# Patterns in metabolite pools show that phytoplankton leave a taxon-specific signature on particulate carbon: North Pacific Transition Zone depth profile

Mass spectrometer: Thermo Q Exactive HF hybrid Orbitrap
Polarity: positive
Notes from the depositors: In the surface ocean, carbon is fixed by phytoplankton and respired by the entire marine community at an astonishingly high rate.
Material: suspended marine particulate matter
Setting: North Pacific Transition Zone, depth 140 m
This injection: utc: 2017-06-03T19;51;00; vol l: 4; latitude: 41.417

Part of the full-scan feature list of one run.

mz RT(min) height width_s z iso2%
126.022 11.29 3.1e5 16 - -
101.071 11.30 4.2e5 26 - -
84.081 11.33 7.3e5 8 - -
438.998 11.33 2.4e5 204 - -
90.092 11.35 5.8e5 17 - -
88.076 11.35 3.6e5 24 - -
84.081 11.41 7.7e5 113 - -
90.092 11.41 5.8e5 11 - -
88.113 11.41 4.7e5 34 - -
84.064 11.41 3.6e5 47 - -
132.102 11.48 4.6e5 73 1 -
186.124 11.48 4.0e5 198 1 -
166.046 11.50 2.0e6 19 - -
209.048 11.50 3.2e5 10 - -
111.056 11.53 3.0e5 21 - -
275.091 11.54 3.4e5 96 - -
147.076 11.57 6.8e5 9 - -
171.113 11.59 1.3e6 206 - -
112.087 11.59 1.0e6 206 - -
130.050 11.59 5.2e5 9 - -
104.071 11.59 4.5e5 24 - -
212.095 11.60 1.7e7 98 - -
95.061 11.60 2.3e6 206 - -
90.092 11.60 5.6e5 5 - -
125.071 11.60 4.2e5 96 - -
102.128 11.68 2.2e6 34 1 -
372.190 11.68 1.2e6 10 - -
377.133 11.68 4.6e5 9 - -
178.123 11.68 2.6e5 25 - -
204.123 11.68 2.4e5 6 - -
90.092 11.69 5.6e5 4 1 -
138.027 11.69 3.6e5 63 - -
88.076 11.71 3.6e5 188 - -
61.040 11.74 9.2e5 57 - -
126.066 11.74 4.3e5 44 - -
90.092 11.75 5.7e5 16 - -
216.123 11.75 2.5e5 9 - -
125.082 11.77 2.8e5 79 - -
90.055 11.81 2.9e5 10 - -
104.071 11.87 7.4e5 23 1 -
126.066 11.90 3.9e5 127 - -
99.056 11.90 3.6e5 142 - -
111.056 11.95 3.3e5 284 - -
88.113 11.98 4.2e6 20 1 -
437.997 11.98 4.7e5 204 - -
183.098 11.98 2.6e5 206 - -
90.092 12.01 6.0e5 13 - -
84.064 12.01 3.8e5 22 - -
148.060 12.05 1.2e6 7 1 -
179.054 12.28 6.8e5 205 - -
353.055 12.29 1.2e6 12 1 -
166.071 12.29 5.8e5 205 - -
64.016 12.34 2.9e5 205 - -
313.000 12.37 2.3e6 205 - -
239.021 12.37 1.3e6 205 - -
61.040 12.37 8.5e5 4 - -
207.073 12.37 3.7e5 197 - -
271.008 12.37 2.8e5 205 - -
166.046 12.38 2.5e6 59 - -
82.014 12.38 1.1e6 82 - -
168.044 12.44 3.6e5 195 - -
114.092 12.46 4.7e5 105 - -
61.040 12.49 9.1e5 36 - -
90.092 12.50 5.9e5 21 1 -
130.050 12.50 3.9e5 8 - -
166.046 12.52 2.4e6 123 - -
148.060 12.52 1.7e6 8 1 -
418.159 12.52 4.7e5 10 1 13
165.067 12.53 5.5e6 207 - -
104.071 12.53 3.7e5 36 - -
167.046 12.53 3.3e5 192 - -
269.010 12.55 9.1e5 205 - -
183.028 12.56 2.2e6 205 - -
164.067 12.59 5.4e7 207 - -
192.062 12.59 1.1e6 205 - -
199.041 12.61 2.5e6 205 - -
90.092 12.61 6.0e5 25 - -
84.064 12.61 3.9e5 28 - -
74.097 12.68 1.1e6 211 - -
166.064 12.74 7.9e6 207 - -
153.033 12.74 3.5e5 206 - -
226.021 12.80 4.2e5 204 - -
123.040 12.82 4.2e7 207 1 15
82.014 12.82 1.2e6 49 - -
122.006 12.82 2.5e5 203 - -
167.068 12.92 5.6e5 205 - -
241.019 12.92 5.5e5 205 - -
104.071 12.92 3.4e5 26 - -
126.041 12.92 2.7e5 205 - -
314.001 12.98 7.0e5 205 - -
225.021 13.00 1.6e6 205 - -
143.048 13.00 1.0e6 206 - -
165.064 13.00 3.9e5 114 - -
124.038 13.00 2.8e5 205 - -
181.031 13.01 7.7e6 205 - -
200.042 13.03 6.5e5 205 1 -
227.018 13.03 4.6e5 205 - -
140.004 13.03 3.3e5 205 - -
396.970 13.03 2.6e5 205 - -
90.092 13.04 5.2e5 5 - -
61.040 13.09 8.4e5 16 - -
314.997 13.09 6.3e5 205 - -
138.027 13.13 3.8e5 143 - -
90.092 13.16 5.4e5 8 - -
227.081 13.25 5.8e5 7 1 14
90.092 13.27 5.1e5 10 - -
61.040 13.34 8.1e5 9 - -
82.014 13.36 1.1e6 15 - -
114.092 13.42 4.3e5 48 - -
142.054 13.43 2.6e5 207 - -
90.092 13.49 5.3e5 42 - -
62.061 13.51 9.1e6 109 1 -
61.040 13.51 9.3e5 14 - -
61.040 13.67 7.3e5 4 - -
201.039 13.73 7.6e5 205 - -
84.064 13.73 3.4e5 5 - -
180.044 13.75 8.2e5 205 - -
84.081 13.75 7.5e5 51 - -
84.064 13.79 2.8e5 5 - -
197.008 13.84 8.9e5 205 - -
270.011 13.84 2.7e5 204 1 -
165.064 13.88 3.7e5 77 - -
61.040 13.90 8.7e5 10 - -
104.071 14.03 3.1e5 75 - -
124.041 14.05 5.4e6 207 - -
97.992 14.05 9.0e5 174 - -
61.040 14.05 8.7e5 9 - -
118.086 14.11 8.5e6 654 1 -
87.092 14.11 1.9e6 5 - -
111.092 14.11 1.3e6 4 - -
124.087 14.11 1.2e6 286 - -
126.103 14.11 8.8e5 4 - -
97.076 14.11 8.5e5 4 - -
101.071 14.11 6.6e5 182 - -
98.072 14.11 6.3e5 4 - -
125.071 14.11 5.2e5 83 1 -
129.102 14.11 4.7e5 4 - -
109.076 14.11 4.5e5 4 - -
194.118 14.11 4.5e5 652 - -
126.066 14.11 4.3e5 37 - -
113.071 14.11 4.1e5 4 - -
117.066 14.11 4.1e5 4 - -
140.082 14.11 3.5e5 4 - -
113.108 14.11 3.5e5 4 - -
127.087 14.11 3.5e5 4 - -
142.097 14.11 3.4e5 4 - -
131.081 14.11 2.7e5 4 - -
128.082 14.11 2.6e5 4 - -
122.071 14.11 2.4e5 4 - -
90.092 14.12 5.6e5 23 - -
132.102 14.12 3.3e5 206 - -
125.045 14.20 3.3e5 206 - -
114.092 14.21 4.3e5 78 - -
82.014 14.26 1.2e6 59 - -
61.040 14.26 1.0e6 12 - -
100.025 14.27 4.7e5 183 1 -
141.051 14.30 7.0e6 206 1 -
61.040 14.39 8.4e5 6 - -
139.018 14.41 2.8e6 206 1 -
165.070 14.45 1.0e6 8 - -
353.936 14.53 2.2e6 286 1 46
348.967 14.53 9.7e5 4 1 32
242.977 14.54 3.3e5 5 - -
116.144 14.56 1.4e6 13 1 -
161.970 14.56 3.2e5 56 - -
95.044 14.57 1.1e6 43 - -
695.913 14.59 6.2e6 22 - -
467.922 14.59 4.9e6 29 1 -
393.954 14.59 3.5e6 34 1 10
277.965 14.59 1.1e6 46 - -
368.942 14.59 8.9e5 33 1 -
352.928 14.59 8.2e5 34 - -
700.856 14.59 5.7e5 32 - -
292.942 14.59 5.6e5 42 - -
351.932 14.59 5.5e5 32 - -
481.903 14.59 5.0e5 32 - -
609.862 14.59 4.6e5 34 - -
535.895 14.59 4.4e5 29 1 -
448.899 14.59 3.5e5 29 1 -
702.853 14.59 3.3e5 32 - -
296.972 14.59 2.9e5 40 - -
611.859 14.59 2.7e5 29 - -
178.122 14.59 2.7e5 7 - -
363.015 14.60 7.6e6 22 - -
593.003 14.60 6.4e6 21 1 26
707.997 14.60 4.0e6 21 1 32
697.910 14.60 2.7e6 24 1 -
582.916 14.60 2.7e6 28 1 15
810.907 14.60 2.6e6 22 1 51
250.017 14.60 1.7e6 27 - -
480.004 14.60 1.0e6 21 - -
575.977 14.60 6.2e5 19 - -
345.989 14.60 3.1e5 17 - -
814.901 14.60 3.0e5 21 - -
815.850 14.60 2.7e5 29 - -
711.891 14.60 2.7e5 22 - -
822.991 14.62 1.4e6 19 1 37
365.010 14.62 9.4e5 21 - -
135.024 14.63 1.2e6 29 - -
460.983 14.63 5.1e5 20 - -
232.991 14.63 3.8e5 23 - -
103.051 14.63 3.3e5 33 - -
364.013 14.63 2.6e5 19 - -
133.028 14.65 2.5e7 29 - -
248.021 14.65 1.7e7 27 1 2
465.926 14.65 1.6e7 29 1 -
580.919 14.65 6.9e6 29 1 -
478.009 14.65 5.8e6 21 1 -
696.914 14.65 1.2e6 22 - -
265.003 14.65 7.8e5 56 - -
496.865 14.65 7.3e5 34 1 21
367.959 14.65 7.0e5 29 - -
249.020 14.65 3.5e5 27 - -
407.936 14.65 3.3e5 33 - -
391.958 14.66 1.4e7 34 1 -
317.991 14.66 8.3e6 43 1 22
230.995 14.66 3.9e6 27 - -
350.932 14.66 3.1e6 38 - -
294.975 14.66 1.4e6 36 - -
95.044 14.66 1.2e6 63 - -
94.546 14.66 9.4e5 250 - -
461.928 14.66 7.1e5 47 1 42
699.907 14.66 5.8e5 22 - -
333.968 14.66 5.3e5 38 - -
94.547 14.66 5.2e5 257 - -
513.892 14.66 4.2e5 40 - -
596.897 14.66 3.2e5 28 - -
512.897 14.66 2.9e5 34 - -
765.494 14.68 2.7e5 14 - -
626.889 14.69 3.2e5 34 1 -
276.964 14.71 7.7e6 47 - -
494.868 14.71 1.7e6 38 - -
511.895 14.71 8.9e5 40 - -
293.991 14.71 5.9e5 40 - -
469.918 14.71 5.7e5 30 - -
278.961 14.83 1.6e6 45 - -
204.995 14.83 1.1e6 56 - -
366.909 14.83 4.6e5 34 - -
147.984 14.83 2.9e5 584 - -
420.901 14.84 1.6e6 48 - -
495.869 14.84 5.4e5 34 - -
246.028 14.84 3.4e5 52 - -
585.861 14.84 3.2e5 29 1 -
282.279 14.84 3.1e5 303 - -
145.985 14.85 5.8e5 629 - -
146.980 14.90 5.7e6 638 - -
90.092 14.90 4.2e5 13 - -
221.008 14.94 2.1e6 54 1 15
268.014 14.94 7.3e5 84 - -
422.898 14.94 6.2e5 49 - -
421.902 14.94 5.8e5 48 - -
338.341 14.94 3.6e5 326 1 -
130.967 14.94 3.1e5 58 - -
250.988 14.96 7.2e6 63 1 -
244.024 14.99 2.2e7 56 - -
260.001 14.99 1.1e6 56 - -
103.956 15.02 2.5e5 476 - -
90.092 15.03 4.6e5 11 - -
144.982 15.06 1.2e7 635 - -
246.021 15.06 3.7e6 55 - -
245.025 15.06 3.1e6 55 - -
203.997 15.08 9.5e5 56 - -
202.997 15.17 7.8e6 56 - -
363.960 15.17 4.7e5 56 - -
218.975 15.17 3.3e5 56 - -
90.092 15.20 5.4e5 64 - -
386.931 15.20 4.6e5 56 1 -
404.987 15.24 3.0e5 54 - -
292.014 15.27 3.8e5 70 - -
384.934 15.29 1.1e6 49 1 -
284.003 15.32 1.3e6 52 - -
350.964 15.32 3.6e5 35 1 -
327.993 15.32 2.9e5 49 - -
286.001 15.35 3.8e5 50 - -
242.977 15.35 3.2e5 59 1 32
224.979 15.35 2.4e5 33 - -
348.967 15.36 1.1e6 56 1 -
285.004 15.36 3.3e5 52 - -
61.040 15.39 9.8e5 19 - -
166.046 15.48 2.6e6 31 - -
82.014 15.48 9.8e5 25 - -
84.081 15.57 4.7e5 8 - -
184.030 15.62 9.9e5 131 - -
182.032 15.80 2.7e6 330 - -
141.006 15.85 3.7e5 124 1 -
165.070 15.88 8.7e5 11 - -
84.081 15.88 4.8e5 29 - -
165.064 15.92 2.7e5 11 - -
116.144 15.98 6.8e5 434 - -
112.087 15.98 5.9e5 53 1 -
61.040 16.01 1.1e6 78 - -
165.064 16.10 3.2e5 17 - -
90.092 16.24 4.1e5 5 - -
165.070 16.27 1.0e6 9 - -
62.061 16.30 4.5e6 418 - -
112.087 16.40 5.9e5 11 - -
118.065 16.40 2.9e5 488 - -
165.070 16.45 9.2e5 6 - -
165.064 16.45 2.9e5 9 - -
104.071 16.51 2.8e5 220 - -
90.092 16.57 4.4e5 19 - -
90.092 16.61 4.2e5 5 - -
166.071 16.72 5.0e5 411 - -
61.040 16.73 8.8e5 5 - -
192.062 16.81 9.5e5 407 - -
90.092 16.81 4.1e5 21 1 -
165.064 16.81 3.1e5 27 - -
112.087 16.88 5.7e5 32 - -
88.076 16.88 2.8e5 21 - -
95.044 16.93 7.9e5 132 - -
166.046 17.02 2.5e6 89 - -
165.070 17.05 1.0e6 6 - -
112.087 17.06 5.1e5 8 - -
167.068 17.12 4.9e5 411 - -
181.031 17.20 6.0e6 397 - -
166.046 17.20 2.6e6 6 - -
227.018 17.20 3.8e5 395 1 -
90.092 17.24 4.2e5 16 - -
119.090 17.39 2.9e5 5 - -
112.087 17.42 5.2e5 20 1 -
126.066 17.42 2.7e5 137 - -
166.046 17.44 2.9e6 62 - -
207.073 17.46 3.7e5 365 - -
165.064 17.50 2.9e5 13 - -
114.092 17.53 4.7e5 29 - -
112.087 17.57 5.0e5 32 - -
82.014 17.59 1.2e6 189 - -
61.040 17.59 1.1e6 60 - -
175.119 17.74 2.5e5 23 - -
165.064 17.83 2.7e5 11 - -
95.044 17.89 7.1e5 86 - -
61.040 17.94 1.1e6 17 - -
90.092 18.15 4.8e5 79 - -
130.967 18.22 4.4e5 164 - -
140.004 18.27 2.9e5 395 - -
102.128 18.36 8.4e5 419 - -
138.027 18.37 3.6e5 408 - -
166.046 18.51 2.7e6 38 1 -
132.102 18.63 2.7e5 154 - -
165.064 18.64 3.0e5 14 - -
112.087 18.84 5.0e5 95 - -
61.040 19.00 1.2e6 74 - -
166.046 19.05 2.3e6 5 - -
90.092 19.05 4.6e5 10 - -
199.041 19.21 2.5e6 392 - -
88.076 19.21 3.3e5 171 - -
197.008 19.23 9.3e5 395 - -
244.024 19.26 7.2e5 4 1 -
87.092 19.26 2.4e5 7 - -
95.044 19.33 7.4e5 36 - -
166.046 19.42 2.6e6 26 - -
61.040 19.42 1.1e6 42 - -
233.915 19.50 1.3e6 525 - -
180.044 19.50 7.9e5 410 - -
269.010 19.50 7.8e5 393 - -
166.046 19.56 2.7e6 23 - -
82.014 19.56 1.2e6 56 - -
165.064 19.61 3.0e5 19 - -
200.042 19.70 5.9e5 392 - -
90.092 19.73 4.8e5 40 1 -
119.090 19.83 3.6e5 52 - -
132.102 19.88 2.7e5 115 - -
235.913 19.94 1.2e6 523 - -
313.000 20.03 2.0e6 393 - -
90.092 20.04 4.7e5 19 - -
61.040 20.13 1.1e6 37 - -
112.087 20.13 4.5e5 14 - -
237.911 20.15 3.1e5 510 - -
225.021 20.16 1.3e6 396 - -
90.092 20.16 4.3e5 10 - -
119.090 20.18 3.4e5 12 - -
314.997 20.21 6.2e5 393 - -
166.046 20.22 2.4e6 25 - -
82.014 20.22 1.3e6 79 - -
90.092 20.28 4.5e5 5 - -
95.044 20.30 7.0e5 39 - -
125.045 20.42 3.5e5 401 - -
90.092 20.52 4.5e5 21 - -
165.070 20.54 7.6e5 7 - -
166.046 20.58 3.1e6 32 - -
95.044 20.58 6.7e5 11 - -
167.046 20.58 3.7e5 405 - -
168.044 20.66 4.7e5 411 - -
103.956 20.70 2.4e5 77 - -
61.040 20.75 1.1e6 80 - -
314.001 20.84 6.2e5 392 - -
123.040 20.90 4.5e7 408 1 14
166.046 20.90 3.0e6 31 1 -
183.028 20.90 1.7e6 398 - -
143.048 20.90 1.4e6 404 - -
114.092 20.90 5.3e5 226 - -
130.967 20.90 5.1e5 197 - -
239.021 20.91 1.0e6 386 - -
112.087 20.97 4.4e5 28 - -
112.087 21.06 4.1e5 24 - -
88.076 21.08 3.5e5 87 1 -
95.044 21.23 6.9e5 41 - -
141.051 21.36 9.4e6 403 - -
124.041 21.36 5.6e6 407 - -
112.087 21.42 3.5e5 5 - -
